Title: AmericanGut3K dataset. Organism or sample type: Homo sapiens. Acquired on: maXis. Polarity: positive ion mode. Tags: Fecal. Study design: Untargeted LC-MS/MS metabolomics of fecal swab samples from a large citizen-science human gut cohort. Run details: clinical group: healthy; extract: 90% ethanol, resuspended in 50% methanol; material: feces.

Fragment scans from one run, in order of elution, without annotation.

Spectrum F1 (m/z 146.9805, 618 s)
mz,intensity
123.9635,100
133.9587,28
146.9826,26
100.9452,10
122.9253,8
124.9616,7

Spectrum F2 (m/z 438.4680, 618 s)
mz,intensity
98.9851,100
438.4673,52
436.1375,12
214.2107,9
359.1863,9
270.2862,7
243.2962,7
404.6977,6

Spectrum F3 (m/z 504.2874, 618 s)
mz,intensity
504.2844,100
399.2412,86
457.2766,69
501.3326,43
502.3501,43
466.2004,31
357.1984,25
458.2703,25
461.2772,25
471.3005,20
475.2901,20
494.8007,20

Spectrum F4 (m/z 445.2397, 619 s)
mz,intensity
445.2405,100
399.2374,19
443.2984,14
443.3324,11
399.1722,6
79.0528,5
254.2508,5
400.2403,4
398.9835,4
391.2132,4
400.2119,4
191.1496,3
290.9792,3
341.1796,3
138.0497,3
393.3405,3
442.4345,3
443.0355,3
140.0426,3
409.2678,2

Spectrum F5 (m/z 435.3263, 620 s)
mz,intensity
98.9844,100
267.1746,12
116.9926,12
268.1765,5
98.9618,5
317.2079,4
198.9924,3
231.0372,3
242.2867,3

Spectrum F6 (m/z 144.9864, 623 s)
mz,intensity
121.9663,100
131.9618,18
121.9339,4
122.9655,2
123.9685,2

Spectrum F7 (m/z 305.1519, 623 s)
mz,intensity
305.1563,100
191.0959,8
80.0498,4
303.1315,4

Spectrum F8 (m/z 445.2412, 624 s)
mz,intensity
445.2436,100
443.3026,31
399.2376,29
443.3402,14
341.1859,9
277.2918,7
441.4788,7
400.2459,6
231.1576,5
283.1592,5
443.3974,5
371.2268,4

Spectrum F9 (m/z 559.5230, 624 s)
mz,intensity
559.5226,100
87.0429,74
515.3312,70
557.4045,65
161.1328,45
536.3679,45
168.0748,43
557.2653,43
204.9806,39
516.3310,38
519.2601,36
540.0055,36
306.2945,35
349.9167,35
557.5083,35
264.2666,33
125.0991,32
281.2385,32
556.3533,32
175.1481,29
310.1162,29
458.2856,29
557.4515,29
557.3633,28
319.0587,26
480.0663,26
140.0394,23
467.4321,23

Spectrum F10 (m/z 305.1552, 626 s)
mz,intensity
305.1565,100
303.1442,17
208.9503,16
90.9747,15
81.0525,13
226.9634,12
150.0503,11
281.9107,11
290.0825,9

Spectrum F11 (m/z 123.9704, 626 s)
mz,intensity
124.0863,100
123.9667,23
123.1178,5

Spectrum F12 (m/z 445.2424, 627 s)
mz,intensity
445.2399,100
443.2990,20
399.2341,14
443.3456,12
400.2345,10
342.1909,7
231.8997,7
307.3002,5
125.1287,4
162.9877,4
338.3799,4
424.9741,4
341.1853,3
351.3640,3
427.3601,3
143.1001,3
187.0347,3

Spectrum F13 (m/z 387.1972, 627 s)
mz,intensity
387.1968,100
385.2581,20
371.2295,11
385.3050,8
341.1906,8
292.7455,7
322.3411,7
133.0655,4
252.9491,4

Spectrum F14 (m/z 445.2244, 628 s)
mz,intensity
443.3322,100
443.3028,87
399.2383,43
284.2759,36
107.9650,27
442.4490,26
149.1306,21
225.0424,21
358.1953,21
384.1009,20
201.0925,17
399.2038,17
426.3113,17
165.0881,17

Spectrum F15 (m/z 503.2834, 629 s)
mz,intensity
503.2807,100
501.3703,20
501.3119,12
457.2699,8
353.2155,7
367.3351,7
246.9964,7
500.3727,6
501.4495,5
422.9673,5
418.9814,4

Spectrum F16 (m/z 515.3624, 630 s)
mz,intensity
513.3754,100
195.0982,78
402.9664,71
243.0638,67
133.0835,62
423.9039,56
472.2892,56
211.0413,53
270.3159,53
355.1750,53
441.6708,44
469.3264,44
256.2357,40
455.3420,40
472.8909,36

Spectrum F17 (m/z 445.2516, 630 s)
mz,intensity
443.3333,100
399.2294,90
443.3018,81
400.2124,27
283.2764,24
343.0853,24
109.1034,23
341.2003,23
370.3551,22
283.2484,20
313.0088,20
311.2959,19
443.4020,19
312.7487,17
438.5215,17
442.4352,16
251.0410,14
